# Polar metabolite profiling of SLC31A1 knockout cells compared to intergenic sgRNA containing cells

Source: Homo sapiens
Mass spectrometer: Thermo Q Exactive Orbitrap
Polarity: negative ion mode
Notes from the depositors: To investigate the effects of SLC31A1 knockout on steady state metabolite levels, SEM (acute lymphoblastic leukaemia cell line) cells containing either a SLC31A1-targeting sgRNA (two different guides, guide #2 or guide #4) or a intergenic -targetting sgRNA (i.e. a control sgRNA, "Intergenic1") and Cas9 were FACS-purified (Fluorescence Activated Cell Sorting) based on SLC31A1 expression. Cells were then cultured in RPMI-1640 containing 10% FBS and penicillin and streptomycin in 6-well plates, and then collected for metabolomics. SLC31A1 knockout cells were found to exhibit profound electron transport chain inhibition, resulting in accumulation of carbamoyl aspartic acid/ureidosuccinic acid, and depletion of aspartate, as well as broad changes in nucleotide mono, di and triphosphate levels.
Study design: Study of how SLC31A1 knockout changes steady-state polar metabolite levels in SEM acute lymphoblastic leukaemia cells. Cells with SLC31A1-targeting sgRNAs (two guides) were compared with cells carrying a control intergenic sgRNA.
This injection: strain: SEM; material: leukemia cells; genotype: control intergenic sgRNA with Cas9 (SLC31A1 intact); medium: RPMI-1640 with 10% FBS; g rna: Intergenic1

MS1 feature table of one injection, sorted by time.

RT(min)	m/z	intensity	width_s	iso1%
6.99	387.057	3.1e5	14	-
6.99	328.068	2.0e5	7	-
6.99	332.071	2.0e5	15	-
6.99	272.041	2.0e5	7	-
6.99	169.026	2.0e5	6	-
6.99	111.045	2.0e5	20	-
7.01	156.030	7.0e5	10	-
7.01	95.014	5.7e5	9	-
7.01	335.045	5.4e5	9	-
7.01	102.020	4.8e5	9	-
7.01	187.042	4.4e5	6	-
7.01	495.079	3.7e5	14	-
7.01	439.036	3.5e5	11	-
7.01	140.035	3.5e5	51	-
7.01	395.000	3.0e5	7	-
7.01	181.014	2.9e5	17	-
7.01	166.015	2.7e5	10	-
7.01	493.100	2.5e5	10	-
7.01	170.046	2.4e5	18	-
7.01	315.053	2.1e5	8	-
7.01	311.041	1.9e5	15	-
7.01	365.073	1.9e5	7	-
7.01	303.974	1.9e5	23	-
7.03	237.062	1.2e6	14	-
7.03	198.041	8.3e5	15	-
7.03	139.004	4.1e5	13	-
7.03	437.074	4.0e5	14	-
7.03	261.025	3.7e5	12	-
7.03	135.056	3.1e5	36	-
7.03	323.041	3.0e5	12	-
7.03	381.970	2.8e5	8	-
7.03	219.015	2.5e5	9	-
7.03	509.095	2.3e5	9	-
7.03	169.051	2.0e5	33	-
7.03	154.981	1.7e5	40	-
7.05	289.056	2.0e6	28	-
7.05	204.051	1.4e6	10	-
7.05	377.072	7.4e5	20	-
7.05	183.030	5.9e5	18	-
7.05	203.037	5.8e5	8	-
7.05	188.057	3.0e5	16	-
7.05	321.985	2.0e5	38	-
7.07	173.026	1.2e6	7	-
7.07	249.062	1.0e6	13	-
7.07	174.041	7.8e5	14	-
7.07	231.062	4.3e5	10	-
7.07	191.056	3.2e5	18	-
7.07	598.992	2.7e5	12	-
7.07	172.030	2.4e5	8	-
7.07	361.041	2.4e5	10	-
7.07	151.981	2.2e5	38	-
7.07	239.020	2.2e5	35	-
7.07	629.123	2.1e5	10	-
7.07	690.031	2.1e5	7	-
7.07	481.100	1.9e5	10	-
7.09	203.020	1.8e6	12	-
7.09	247.027	7.9e5	16	-
7.09	419.064	6.6e5	14	-
7.09	587.111	4.4e5	10	-
7.09	376.058	4.2e5	9	-
7.09	418.067	2.4e5	10	-
7.09	246.030	2.2e5	7	-
7.11	377.053	1.7e6	10	18
7.11	301.037	3.2e5	6	-
7.11	121.041	2.5e5	46	-
7.11	504.067	2.0e5	13	-
7.11	178.983	1.8e5	7	-
7.12	463.053	2.3e6	10	18
7.12	593.959	1.1e6	15	28
7.12	277.037	5.3e5	18	-
7.12	462.057	5.3e5	9	-
7.12	387.038	5.1e5	9	-
7.12	554.984	4.8e5	9	-
7.12	232.054	3.8e5	9	-
7.12	304.048	3.2e5	9	-
7.12	94.030	2.6e5	15	-
7.12	292.067	1.9e5	33	-
7.14	363.038	1.4e6	14	16
7.14	556.982	1.4e6	14	28
7.14	72.993	1.3e6	9	-
7.14	244.015	9.7e5	9	-
7.14	505.064	6.3e5	15	22
7.14	163.013	5.9e5	9	-
7.14	442.959	3.9e5	8	-
7.14	362.042	3.9e5	13	-
7.14	389.819	3.6e5	12	-
7.14	215.838	3.1e5	10	-
7.14	157.025	3.0e5	7	-
7.14	161.002	2.9e5	10	-
7.14	134.046	2.6e5	12	-
7.14	296.476	2.5e5	9	-
7.14	355.052	2.5e5	13	-
7.14	113.036	2.4e5	7	-
7.14	192.981	2.2e5	6	-
7.14	439.073	2.0e5	16	-
7.14	400.057	1.9e5	6	-
7.14	194.046	1.8e5	15	-
7.16	333.027	8.8e5	15	-
7.16	401.053	5.8e5	9	-
7.16	115.004	4.4e5	24	-
7.16	417.048	1.9e5	15	-
7.16	375.038	1.8e5	12	-
7.16	395.179	1.7e5	15	-
7.18	126.905	2.0e6	10	-
7.18	116.072	1.4e6	10	-
7.18	276.053	8.3e5	9	-
7.18	347.043	4.6e5	10	-
7.18	431.064	3.5e5	12	-
7.18	154.051	2.4e5	31	-
7.20	122.085	1.5e6	12	-
7.20	354.068	1.4e6	8	-
7.20	189.041	1.3e6	10	-
7.20	361.058	1.0e6	10	-
7.20	349.059	9.3e5	14	-
7.20	387.821	6.9e5	10	-
7.20	494.096	3.3e5	8	-
7.20	304.036	3.2e5	16	-
7.20	394.080	2.7e5	9	-
7.20	197.046	2.6e5	15	-
7.20	161.016	2.1e5	10	-
7.20	310.086	2.0e5	17	-
7.20	393.068	1.8e5	39	-
7.20	139.994	1.7e5	32	-
7.22	305.032	1.2e6	16	-
7.22	144.030	8.6e5	9	-
7.22	393.095	3.4e5	8	-
7.22	380.101	2.7e5	9	-
7.22	273.025	2.7e5	17	-
7.22	240.063	2.5e5	12	-
7.22	397.099	2.5e5	17	-
7.22	321.019	1.9e5	12	-
7.22	130.051	1.8e5	12	-
7.24	270.073	9.1e5	12	12
7.24	433.043	5.9e5	17	-
7.24	409.062	5.2e5	8	-
7.24	364.069	3.3e5	12	-
7.24	441.089	2.7e5	12	-
7.24	332.031	2.4e5	15	-
7.24	365.009	2.0e5	14	-
7.26	131.035	2.2e6	10	-
7.26	313.020	1.3e6	13	14
7.26	309.083	1.2e6	16	-
7.26	361.022	8.6e5	9	-
7.26	336.075	4.8e5	8	34
7.26	360.026	3.1e5	8	-
7.26	241.035	2.9e5	21	-
7.26	99.045	2.7e5	8	-
7.26	469.083	2.1e5	12	-
7.28	161.046	7.0e5	12	-
7.28	221.067	6.1e5	12	-
7.28	124.040	5.8e5	29	-
7.28	214.036	4.3e5	10	-
7.28	254.067	4.3e5	10	-
7.28	86.025	3.8e5	16	-
7.28	392.064	3.7e5	7	-
7.28	167.035	2.6e5	22	-
7.28	464.085	2.1e5	10	-
7.28	353.036	1.8e5	9	-
7.30	197.977	3.5e5	14	-
7.30	108.004	2.5e5	26	-
7.30	455.067	2.3e5	12	-
7.30	395.000	2.1e5	16	-
7.30	393.048	2.1e5	9	-
7.30	351.074	2.0e5	25	-
7.30	394.757	1.7e5	18	-
7.32	458.902	1.1e6	31	21
7.32	85.029	6.2e5	14	-
7.32	391.033	4.0e5	8	-
7.32	383.047	2.7e5	8	-
7.32	493.064	2.5e5	10	-
7.32	220.083	2.4e5	21	-
7.32	315.036	2.1e5	46	-
7.32	294.993	2.0e5	10	-
7.32	425.057	1.9e5	14	-
7.32	379.069	1.9e5	20	-
7.32	321.047	1.9e5	45	-
7.32	398.967	1.8e5	21	-
7.34	307.048	7.8e5	23	-
7.34	257.030	5.5e5	20	-
7.34	586.993	5.2e5	9	-
7.34	343.067	5.0e5	16	-
7.34	142.051	4.4e5	21	-
7.34	112.040	3.6e5	29	-
7.34	391.088	3.3e5	26	-
7.34	535.074	2.2e5	8	-
7.34	306.054	2.1e5	18	-
7.34	145.051	1.9e5	16	-
7.36	152.996	9.4e5	9	-
7.36	335.043	4.4e5	13	-
7.36	391.052	4.4e5	13	-
7.36	272.041	3.0e5	16	-
7.36	200.056	2.7e5	46	-
7.36	372.971	2.3e5	13	-
7.36	184.062	2.0e5	29	-
7.36	407.083	1.8e5	36	-
7.37	242.028	1.6e6	13	-
7.37	243.014	5.7e5	15	-
7.37	187.098	3.5e5	13	-
7.37	253.035	2.7e5	18	-
7.37	223.025	2.6e5	18	-
